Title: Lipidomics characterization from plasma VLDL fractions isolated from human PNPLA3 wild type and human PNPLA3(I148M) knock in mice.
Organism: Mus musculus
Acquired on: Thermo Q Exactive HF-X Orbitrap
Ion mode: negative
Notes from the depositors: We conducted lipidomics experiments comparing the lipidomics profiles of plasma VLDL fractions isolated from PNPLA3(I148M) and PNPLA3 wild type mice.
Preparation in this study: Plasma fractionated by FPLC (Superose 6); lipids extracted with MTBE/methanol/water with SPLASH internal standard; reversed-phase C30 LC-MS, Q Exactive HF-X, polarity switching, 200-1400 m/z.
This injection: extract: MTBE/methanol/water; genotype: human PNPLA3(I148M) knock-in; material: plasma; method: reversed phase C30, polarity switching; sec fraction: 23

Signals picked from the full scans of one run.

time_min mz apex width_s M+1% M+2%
12.39 556.8708 2.9e5 17 - -
12.39 542.8557 2.7e5 16 - -
12.41 480.9610 2.4e5 17 - -
12.44 249.0452 9.1e5 35 - -
12.44 248.9409 3.0e5 4 - -
12.44 262.0751 2.3e5 6 - -
12.45 346.8721 9.1e5 8 - -
12.45 348.8699 8.9e5 5 - -
12.45 248.8973 7.4e5 8 - -
12.45 356.9012 5.2e5 6 - -
12.45 248.9973 3.0e5 299 - -
12.45 249.0015 2.6e5 13 - -
12.47 762.5096 8.4e5 7 48 15
12.57 826.5625 9.4e6 10 50 14
12.57 894.5496 4.4e5 11 39 19
12.59 248.9639 1.1e6 7 - -
12.60 248.9049 6.6e5 19 - -
12.63 572.8879 3.2e5 60 - -
12.63 248.9445 2.9e5 11 - -
12.63 560.8763 2.7e5 14 - -
12.68 852.5777 1.3e6 11 47 16
12.69 212.9106 2.7e5 7 - -
12.71 249.0490 7.3e5 14 - -
12.74 248.8974 5.8e5 4 - -
12.74 618.8680 2.3e5 60 - -
12.75 586.9036 3.1e5 61 - -
12.81 802.5623 1.8e7 11 48 13
12.82 938.5378 2.3e5 11 59 -
12.82 248.9494 2.3e5 11 - -
12.84 870.5498 7.5e5 11 56 14
12.87 249.0020 3.2e5 38 - -
12.87 584.9065 2.6e5 72 - -
12.87 294.9822 2.5e5 83 - -
12.87 604.8521 2.2e5 38 - -
12.88 738.5097 2.8e5 8 50 -
12.90 828.5777 1.4e6 13 49 15
12.93 248.9405 3.6e5 25 - -
12.93 212.9106 3.0e5 4 - -
12.97 249.0487 7.2e5 7 - -
13.06 280.9401 3.5e5 12 - -
13.08 248.9055 4.1e5 5 - -
13.15 606.8493 2.5e5 82 - -
13.16 518.9160 3.2e5 11 39 -
13.16 620.8648 3.0e5 85 - -
13.16 622.8619 2.4e5 121 - -
13.18 797.6061 2.7e7 11 47 13
13.18 426.9682 8.6e5 14 - -
13.18 506.8973 2.8e5 12 - -
13.18 737.5834 2.3e5 11 55 -
13.18 554.8742 2.2e5 14 - -
13.19 249.0421 6.7e5 20 - -
13.19 248.9930 5.3e5 600 - -
13.19 933.5813 3.5e5 11 54 -
13.19 470.9393 2.6e5 14 - -
13.19 538.8614 2.5e5 11 - -
13.21 796.6000 1.7e6 11 - -
13.21 885.5518 1.6e6 7 50 15
13.21 865.5935 1.1e6 11 49 13
13.21 502.9034 3.6e5 13 - -
13.21 468.9422 2.6e5 15 - -
13.22 570.8909 2.9e5 74 - -
13.22 550.8802 2.3e5 13 - -
13.22 330.1121 2.2e5 22 32 -
13.24 249.0463 8.1e5 10 - -
13.24 372.1140 2.1e5 29 - -
13.25 828.5780 1.0e6 12 50 -
13.25 248.9416 3.5e5 7 - -
13.25 608.8463 2.3e5 33 - -
13.28 248.9009 8.6e5 54 - -
13.28 746.5150 3.1e5 8 51 -
13.34 248.8963 4.4e5 7 - -
13.40 249.0495 6.1e5 12 - -
13.49 249.0020 3.2e5 13 - -
13.50 709.5536 1.9e6 8 42 12
13.50 249.0059 3.4e5 40 - -
13.50 248.9494 2.5e5 40 - -
13.61 249.0491 5.5e5 7 - -
13.75 296.9820 2.5e5 57 - -
13.75 560.8763 2.3e5 4 - -
13.77 816.5772 2.1e5 11 59 -
13.80 248.9584 9.3e5 318 - -
13.83 248.8971 6.4e5 9 - -
13.83 248.9449 2.9e5 30 - -
13.84 248.9010 8.2e5 26 - -
13.84 663.5697 3.1e5 14 44 -
13.84 248.9409 2.8e5 18 - -
13.93 248.9646 8.7e5 10 - -
13.96 212.9106 3.7e5 4 - -
13.98 878.5938 1.7e6 12 65 22
14.01 775.5986 2.7e5 9 60 -
14.01 248.9495 2.3e5 19 - -
14.02 778.5624 6.7e5 10 48 15
14.14 804.5780 6.0e6 12 46 13
14.14 872.5652 3.6e5 10 42 -
14.20 249.0493 5.7e5 5 - -
14.20 249.0021 2.7e5 15 - -
14.22 248.9014 8.4e5 11 - -
14.26 790.5409 3.0e5 8 61 -
14.36 248.9015 8.1e5 23 - -
14.36 922.5817 3.0e5 10 60 -
14.39 854.5937 5.5e6 11 48 17
14.41 249.0489 6.7e5 11 - -
14.41 249.0016 2.5e5 3 - -
14.41 560.8764 2.2e5 33 - -
14.47 248.9450 2.8e5 5 - -
14.48 1095.8560 3.9e5 8 56 26
14.49 1027.8683 2.4e6 10 74 26
14.49 212.9107 4.4e5 3 - -
14.49 249.0053 3.1e5 28 - -
14.49 248.9494 2.5e5 48 - -
14.51 640.6263 4.1e5 8 55 -
14.51 1017.8389 2.3e5 8 - -
14.52 1007.8990 3.4e5 9 79 -
14.54 248.9641 1.3e6 14 - -
14.55 249.9638 2.3e5 19 - -
14.58 248.9386 2.7e5 9 - -
14.63 830.5939 7.1e6 12 51 15
14.64 898.5811 3.8e5 12 57 18
14.67 766.5409 6.4e5 7 48 15
14.73 249.0421 7.0e5 21 - -
14.73 248.8977 6.7e5 21 - -
14.79 248.9448 3.1e5 10 - -
14.82 248.9009 7.9e5 7 - -
14.82 212.9107 4.1e5 4 - -
14.85 249.0504 4.0e5 8 - -
14.89 742.5414 3.6e5 8 40 -
14.97 348.8699 4.8e5 5 - -
15.02 248.8973 6.1e5 14 - -
15.02 249.0020 3.0e5 51 - -
15.03 857.6126 3.0e5 13 34 -
15.06 774.5466 3.3e5 7 50 -
15.09 856.6093 5.9e5 14 - -
15.10 249.0420 5.8e5 8 - -
15.24 249.0459 8.4e5 86 - -
15.36 776.5619 3.5e5 7 41 -
15.42 248.9409 3.3e5 58 - -
15.45 248.9033 7.2e5 9 - -
15.49 249.0420 6.6e5 7 - -
15.60 248.8972 5.4e5 4 - -
15.67 829.6455 2.6e5 10 61 -
15.69 248.9018 8.3e5 27 - -
15.69 249.0018 3.4e5 8 - -
15.79 248.9057 4.0e5 12 - -
15.79 752.5608 2.4e5 7 60 -
15.86 832.6096 8.2e5 12 56 16
15.86 248.8979 6.6e5 10 - -
15.88 249.0491 6.1e5 8 - -
15.89 855.6614 5.6e5 10 52 17
16.06 249.0458 8.2e5 9 - -
16.14 249.0489 7.4e5 20 - -
16.17 346.8722 7.2e5 4 - -
16.17 249.0419 6.4e5 19 - -
16.17 348.8699 5.0e5 7 - -
16.17 352.8543 3.0e5 9 - -
16.17 257.9394 2.1e5 204 - -
16.28 212.9107 3.9e5 4 - -
16.51 249.0413 4.8e5 5 - -
16.51 248.9494 2.7e5 97 - -
16.53 248.9047 5.7e5 22 - -
16.67 249.0058 3.3e5 83 - -
16.69 248.9400 3.4e5 28 - -
16.73 248.8983 7.0e5 7 - -
16.79 233.9308 2.4e5 15 - -
16.81 346.8721 4.8e5 4 - -
16.81 348.8698 3.1e5 4 16 -
16.81 352.8543 3.0e5 7 - -
16.84 249.0488 6.5e5 7 - -
16.93 212.9106 2.0e6 4 - -
16.93 228.9055 1.0e6 5 - -
17.00 925.6646 2.2e5 10 37 -
17.02 857.6773 2.2e6 11 55 17
17.02 242.9436 5.6e5 425 - -
17.02 346.8722 3.8e5 5 - -
17.02 249.0020 3.0e5 46 - -
17.03 248.9050 6.8e5 9 - -
17.06 467.4475 2.1e5 124 - -
17.11 713.6215 7.2e5 6 42 -
17.12 248.8978 7.3e5 14 - -
17.12 781.6090 4.2e5 9 45 -
17.17 249.0510 3.2e5 6 - -
17.22 831.6618 1.2e6 11 53 14
17.37 249.0466 8.1e5 35 - -
17.37 828.6594 2.8e5 5 59 -
17.55 212.9106 2.3e5 8 - -
17.56 481.4634 2.4e5 111 - -
17.56 248.9493 2.4e5 22 - -
17.56 348.8700 2.2e5 13 - -
17.58 248.9446 2.9e5 63 - -
17.59 248.8979 7.7e5 12 - -
17.59 249.9638 2.1e5 15 - -
17.60 249.0454 8.4e5 22 - -
17.63 248.9043 6.2e5 9 - -
17.75 249.0500 5.2e5 4 - -
17.80 248.9492 2.3e5 4 - -
17.82 845.6769 2.9e5 10 - -
17.87 249.0019 2.9e5 42 - -
17.94 1011.8731 3.9e5 8 78 28
18.00 692.6212 4.5e5 5 41 -
18.02 248.9615 3.4e6 21 - -
18.12 310.9312 2.7e5 222 - -
18.18 666.6057 3.7e5 5 46 -
18.19 249.0455 8.3e5 17 - -
18.19 248.9494 2.7e5 53 - -
18.28 249.0423 6.4e5 9 - -
18.34 859.6931 6.9e5 10 47 14
18.35 249.0497 5.2e5 15 - -
18.40 248.9419 3.3e5 138 - -
18.47 1011.8731 8.8e5 6 69 26
18.52 248.9616 3.7e6 51 - -
18.52 248.9018 8.0e5 19 - -
18.68 495.4790 2.1e5 97 - -
18.69 249.0465 8.1e5 18 - -
18.69 248.9410 3.2e5 13 - -
18.72 248.9056 4.7e5 7 - -
18.75 248.8980 6.3e5 12 - -
18.78 226.9657 2.8e5 322 - -
18.96 249.0019 3.1e5 25 - -
18.97 348.8700 3.6e5 4 - -
18.97 346.8723 3.6e5 4 - -
19.02 509.4944 2.4e5 62 - -
19.03 248.9973 2.7e5 102 - -
19.09 694.6371 4.6e5 5 58 -
19.12 248.9012 8.3e5 34 - -
19.12 212.9106 7.5e5 4 - -
19.12 228.9055 2.2e5 6 - -
19.24 248.9494 2.7e5 30 - -
19.26 248.8968 4.7e5 4 - -
19.28 249.0492 6.2e5 4 - -
19.28 249.0062 3.0e5 100 - -
19.28 248.9450 2.3e5 10 - -
19.35 249.0471 7.3e5 11 - -
19.37 248.9043 6.4e5 12 - -
19.48 248.9450 2.2e5 6 - -
19.57 248.9405 3.1e5 17 - -
19.57 249.0019 2.6e5 16 - -
19.64 248.9000 8.1e5 11 - -
19.72 212.9106 5.6e5 4 - -
19.73 248.9427 2.9e5 15 - -
19.78 249.0406 3.2e5 7 - -
19.79 248.9038 6.7e5 11 - -
19.91 249.0465 8.3e5 12 - -
19.94 249.0022 2.4e5 11 - -
19.97 248.9494 2.5e5 13 - -
19.98 249.0046 2.9e5 3 - -
20.05 249.0063 2.7e5 10 - -
20.08 248.9446 2.8e5 10 - -
20.13 249.0488 7.8e5 17 - -
20.13 248.9045 5.9e5 10 - -
20.16 248.8973 5.8e5 7 - -
20.24 248.9493 2.4e5 6 - -
20.27 551.5417 2.2e5 65 - -
20.29 249.0028 3.1e5 16 - -
20.35 344.9795 6.2e5 301 - -
20.45 248.9410 3.2e5 11 - -
20.45 212.9106 3.1e5 9 - -
20.48 249.0467 8.6e5 14 - -
20.53 248.9004 8.8e5 47 - -
20.55 249.0421 7.6e5 13 - -
20.55 248.9494 2.4e5 17 - -
20.59 212.9105 3.0e5 4 - -
20.65 248.9446 2.6e5 16 - -
20.72 212.9789 2.3e5 197 - -
20.77 248.8967 5.5e5 4 - -
20.78 249.0475 7.9e5 9 - -
20.82 248.9041 6.7e5 16 - -
20.82 249.0024 3.2e5 21 - -
20.87 248.9404 3.9e5 11 - -
20.87 504.9005 3.8e5 30 - -
20.97 249.0501 4.8e5 5 - -
21.03 249.0066 3.0e5 19 - -
21.03 248.9493 2.5e5 20 - -
21.06 230.9862 3.0e5 512 - -
21.22 249.0448 8.9e5 25 - -
21.22 248.9043 7.1e5 4 - -
21.22 249.0064 4.1e5 17 - -
21.22 770.9621 3.1e5 46 - -
21.22 468.9421 2.6e5 51 - -
21.22 552.8772 2.6e5 46 - -
21.22 353.9549 2.5e5 12 - -
21.22 554.8742 2.5e5 22 - -
21.22 521.9143 2.1e5 12 - -
21.25 306.9195 2.8e5 12 - -
21.25 506.8971 2.7e5 20 - -
21.26 520.9109 2.0e6 13 - -
21.26 249.9638 9.0e5 13 23 -
21.26 331.9732 3.1e5 15 - -
21.28 248.9406 3.8e5 16 - -
21.29 280.9399 2.3e6 19 - -
21.29 249.0488 7.1e5 15 - -
21.29 248.9449 2.6e5 13 - -
21.29 538.8613 2.6e5 17 - -
21.29 470.9391 2.3e5 21 - -
21.33 249.0403 2.8e5 7 - -
21.41 248.9494 2.4e5 12 - -
21.42 248.9381 2.1e5 9 - -
21.53 249.0450 7.6e5 12 - -
21.56 248.8968 4.9e5 4 - -
21.57 249.0017 2.9e5 12 - -
21.63 248.9012 8.8e5 7 - -
21.63 249.0418 5.6e5 6 - -
21.66 518.9160 2.9e5 74 - -
21.69 249.0485 7.5e5 10 - -
21.70 249.0055 3.5e5 16 - -
21.72 248.9046 6.3e5 8 - -
21.92 249.0503 4.4e5 3 - -
21.92 248.9429 3.3e5 8 - -
21.94 640.5959 2.6e5 27 - -
21.95 248.9929 5.4e5 389 - -
21.95 267.0680 3.7e5 8 - -
21.95 695.6559 2.8e5 61 - -
21.97 249.9637 9.2e5 9 - -
21.97 516.9189 2.9e5 185 - -
21.97 735.5827 2.6e5 31 - -
21.98 280.9399 2.3e6 12 - -
21.98 353.9548 2.4e5 7 - -
22.00 612.5643 2.5e5 55 - -
22.01 248.9039 8.3e5 13 - -
22.01 248.9971 3.2e5 72 - -
22.01 688.9583 2.9e5 150 - -
22.17 249.0075 2.8e5 7 - -
22.26 543.0273 2.9e5 20 - -
22.28 249.0493 6.8e5 17 - -
22.29 611.5616 5.8e5 256 - -
22.29 556.5016 3.8e5 74 - -
22.29 249.0016 3.3e5 12 - -
22.29 502.9034 3.0e5 95 - -
22.29 224.9202 2.1e5 23 - -
22.31 209.1544 2.1e5 85 - -
22.32 267.0680 3.6e5 11 - -
22.34 384.9358 2.8e6 21 - -
22.34 249.9637 9.6e5 10 20 -
22.34 249.0461 9.4e5 48 - -
22.34 248.8976 7.3e5 10 - -
22.34 649.6514 2.2e5 10 - -
22.35 248.9009 9.7e5 15 - -
22.35 499.4361 8.4e5 224 - -
22.35 293.1763 6.5e5 254 22 -
22.35 249.0418 6.5e5 11 - -
22.35 248.9414 4.3e5 32 - -
22.35 772.9584 2.3e5 20 - -
22.37 583.5303 7.4e5 102 - -
22.37 639.5933 4.2e5 74 - -
22.38 527.4672 1.2e6 226 - -
22.38 555.4986 8.9e5 81 - -
22.41 248.9493 2.7e5 7 - -
22.43 426.9683 4.1e6 24 10 -
22.46 249.0083 2.3e5 8 - -
22.47 253.1447 2.7e5 174 - -
22.57 249.0057 3.1e5 10 - -
22.57 248.9494 2.9e5 6 - -
22.62 248.9450 2.8e5 12 - -
22.74 725.6428 5.5e5 60 - -
22.74 311.1691 2.3e5 5 - -
22.75 663.6671 2.8e5 10 55 -
22.75 357.1530 2.1e5 10 - -
22.77 243.1100 4.3e6 170 - -
22.77 286.0660 2.8e6 9 11 -
22.77 745.6119 2.3e6 134 51 -
22.77 312.0429 1.9e6 107 - -
22.77 729.6169 1.7e6 11 54 14
22.77 265.0713 1.3e6 9 10 34
22.77 331.9729 6.0e5 7 - -
22.77 251.0916 5.2e5 10 - -
22.77 453.4319 3.8e5 11 - -
22.77 588.8986 3.8e5 8 - -
22.77 509.4947 3.5e5 10 42 -
22.77 481.4635 3.5e5 13 43 -
22.77 495.4790 3.4e5 10 - -
22.77 399.9603 3.2e5 8 - -
22.77 510.8822 2.7e5 11 - -
22.77 355.0875 2.6e5 7 - -
22.77 369.1032 2.6e5 11 - -
22.77 237.0758 2.5e5 10 - -
22.77 414.1250 2.4e5 10 - -
22.77 333.9386 2.3e5 9 - -
22.77 535.9358 2.2e5 6 - -
22.77 264.9345 2.2e5 10 - -
22.77 224.9202 2.1e5 17 - -
22.78 357.1034 2.8e7 10 11 2
22.78 248.9621 2.0e7 9 6 1
22.78 315.0927 6.0e6 11 9 3
22.78 279.0868 3.1e6 11 10 30
22.78 316.9482 2.3e6 7 - -
22.78 343.0875 2.0e6 8 12 -
22.78 229.0942 1.9e6 189 - -
22.78 383.0801 1.2e6 32 11 -
22.78 275.1000 1.1e6 134 - -
22.78 452.9233 1.1e6 7 - -
22.78 306.1060 1.0e6 29 12 -
22.78 371.1189 7.8e5 9 - -
22.78 263.9854 6.9e5 7 - -
22.78 247.1053 6.8e5 42 - -
22.78 353.9549 6.4e5 7 - -
22.78 306.9194 6.3e5 7 - -
22.78 330.1124 5.3e5 6 35 -
22.78 374.9072 4.3e5 7 - -
22.78 238.9317 3.9e5 6 - -
22.78 343.1241 3.6e5 14 - -
22.78 287.0987 3.4e5 10 - -
22.78 1027.8673 3.2e5 14 66 -
